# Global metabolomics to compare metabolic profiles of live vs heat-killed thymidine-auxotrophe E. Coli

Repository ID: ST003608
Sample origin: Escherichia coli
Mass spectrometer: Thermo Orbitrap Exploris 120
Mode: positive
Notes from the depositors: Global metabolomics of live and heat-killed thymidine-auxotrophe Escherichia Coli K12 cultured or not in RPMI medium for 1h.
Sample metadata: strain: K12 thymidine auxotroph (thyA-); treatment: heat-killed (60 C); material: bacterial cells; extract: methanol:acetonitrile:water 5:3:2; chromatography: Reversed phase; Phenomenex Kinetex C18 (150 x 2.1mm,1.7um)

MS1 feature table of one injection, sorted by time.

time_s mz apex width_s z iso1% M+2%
167 661.464 4.3e4 6 - - -
167 148.935 3.8e4 12 - - -
167 554.176 5.6e5 2 1 37 23
167 559.132 2.6e5 2 1 42 28
167 703.476 1.8e5 4 - - -
167 371.101 1.2e5 2 - - -
167 698.520 7.1e4 4 1 48 -
167 91.009 5.2e4 4 - - -
167 537.149 5.2e4 2 - - -
167 133.033 5.0e4 2 - - -
167 209.013 1.8e5 43 - - -
167 172.115 8.4e4 3 - - -
167 383.216 7.8e4 2 - - -
167 372.882 3.6e4 10 - - -
168 361.234 1.2e5 2 - - -
168 184.889 1.1e5 29 - - -
168 482.405 1.1e5 2 1 35 -
168 92.504 3.9e4 10 - - -
168 660.461 8.0e4 8 - - -
168 71.382 4.8e4 3 - - -
168 211.946 4.6e4 33 - - -
168 175.098 1.1e5 4 - - -
168 133.530 8.5e4 30 - - -
168 755.484 6.0e4 1 - - -
168 793.528 5.3e4 14 - - -
168 663.367 4.7e4 3 - - -
168 132.032 4.7e4 8 - - -
168 206.104 4.0e4 4 - - -
168 682.442 3.8e4 4 - - -
168 766.669 3.6e4 15 - - -
168 647.392 6.1e5 3 1 39 10
168 112.520 2.7e5 8 - - -
168 114.017 1.4e5 28 - - -
168 625.410 5.5e4 5 - - -
168 720.518 4.8e4 9 - - -
168 118.528 4.6e4 9 - - -
168 183.124 3.6e4 2 - - -
169 670.468 6.5e5 4 1 47 13
169 643.440 4.1e5 4 - - -
169 693.448 2.1e5 4 1 49 -
